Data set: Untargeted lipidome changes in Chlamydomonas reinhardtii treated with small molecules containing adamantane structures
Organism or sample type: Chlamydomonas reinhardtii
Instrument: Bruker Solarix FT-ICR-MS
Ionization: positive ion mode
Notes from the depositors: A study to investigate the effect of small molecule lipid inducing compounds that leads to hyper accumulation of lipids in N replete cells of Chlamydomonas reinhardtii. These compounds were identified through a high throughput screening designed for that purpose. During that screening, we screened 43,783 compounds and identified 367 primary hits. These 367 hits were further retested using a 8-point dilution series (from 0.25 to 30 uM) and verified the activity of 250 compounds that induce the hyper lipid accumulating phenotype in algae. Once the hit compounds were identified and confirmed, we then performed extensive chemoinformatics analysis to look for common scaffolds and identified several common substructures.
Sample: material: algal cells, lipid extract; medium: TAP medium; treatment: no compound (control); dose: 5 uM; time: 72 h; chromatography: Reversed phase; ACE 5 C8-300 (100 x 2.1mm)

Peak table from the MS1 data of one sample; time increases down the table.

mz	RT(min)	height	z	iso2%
871.867	24.57	4.5e6	-	-
1486.057	24.57	4.1e6	1	-
790.602	24.57	3.0e6	-	-
1408.025	24.59	7.5e6	1	-
871.135	24.59	6.3e6	-	-
290.863	24.59	6.1e6	-	-
1597.999	24.59	3.0e6	-	-
1443.990	24.59	2.7e6	1	64
1626.812	24.59	2.2e6	1	69
730.440	24.59	2.0e6	-	-
290.501	24.60	7.6e6	-	-
740.344	24.60	5.9e6	1	-
1511.622	24.60	3.2e6	1	49
290.493	24.60	3.0e6	3	-
218.151	24.60	2.9e6	-	-
814.478	24.60	2.7e6	-	-
189.385	24.60	2.2e6	-	-
252.501	24.60	2.0e6	-	-
174.308	24.60	1.9e6	-	-
1575.026	24.61	1.0e7	1	60
756.308	24.61	8.8e6	-	-
217.893	24.61	7.2e6	-	-
706.517	24.61	4.5e6	-	-
1090.686	24.61	4.2e6	1	-
778.484	24.61	4.0e6	1	-
174.316	24.61	3.9e6	-	-
352.233	24.61	3.1e6	2	-
218.131	24.61	2.2e6	-	-
757.066	24.61	1.9e6	-	-
290.835	24.62	7.6e6	-	-
815.593	24.62	6.4e6	-	-
189.135	24.62	2.4e6	-	-
174.507	24.62	2.2e6	-	-
762.523	24.62	2.0e6	-	-
887.527	24.62	1.9e6	1	-
217.886	24.63	7.3e6	-	-
759.553	24.63	6.6e6	-	-
872.754	24.63	4.1e6	-	-
370.231	24.63	4.0e6	2	-
774.579	24.63	3.5e6	-	-
1459.631	24.63	2.6e6	1	57
370.245	24.63	2.2e6	-	-
1626.539	24.63	2.1e6	1	71
789.561	24.63	1.9e6	-	-
352.246	24.64	1.1e7	2	-
352.259	24.64	7.0e6	2	-
217.900	24.64	5.1e6	-	-
1744.574	24.64	5.0e6	1	-
956.609	24.64	3.4e6	-	-
234.842	24.64	2.9e6	3	-
789.618	24.64	2.3e6	-	-
1090.565	24.64	2.1e6	1	-
378.233	24.64	2.0e6	-	-
798.504	24.65	4.1e6	1	-
174.510	24.65	2.5e6	-	-
799.547	24.65	2.3e6	1	-
774.529	24.66	2.4e6	1	-
798.569	24.67	5.7e6	-	-
217.912	24.67	5.5e6	-	-
778.542	24.67	5.1e6	1	-
756.628	24.67	4.9e6	-	-
789.599	24.67	4.6e6	-	-
352.270	24.67	4.3e6	2	-
352.295	24.67	2.9e6	2	-
894.438	24.67	2.4e6	1	-
378.285	24.69	1.1e7	2	-
252.193	24.69	2.3e6	-	-
290.556	24.70	8.8e6	-	-
774.592	24.70	4.6e6	1	-
290.866	24.70	4.2e6	-	-
762.582	24.70	3.4e6	1	-
872.814	24.70	3.0e6	-	-
726.511	24.70	2.0e6	-	-
218.140	24.71	1.1e7	-	-
218.136	24.71	9.6e6	-	-
435.853	24.71	3.5e6	-	-
874.438	24.71	3.1e6	-	-
1940.558	24.72	4.8e6	-	-
174.516	24.72	3.8e6	-	-
956.599	24.72	3.7e6	1	-
174.314	24.72	3.0e6	-	-
799.574	24.72	2.9e6	1	-
873.245	24.72	2.6e6	-	-
174.312	24.72	2.4e6	-	-
789.613	24.72	2.3e6	-	-
218.390	24.72	2.0e6	-	-
291.195	24.72	1.9e6	-	-
290.858	24.73	1.1e7	-	-
290.871	24.73	4.4e6	-	-
798.542	24.73	4.2e6	-	-
871.821	24.74	6.0e6	-	-
174.513	24.74	2.7e6	-	-
218.385	24.74	2.6e6	-	-
894.449	24.74	2.2e6	-	-
690.492	24.75	2.4e6	1	-
871.088	24.76	4.7e6	-	-
217.914	24.76	4.7e6	-	-
174.328	24.76	3.9e6	-	-
290.862	24.78	1.1e7	-	-
436.309	24.78	7.7e6	1	-
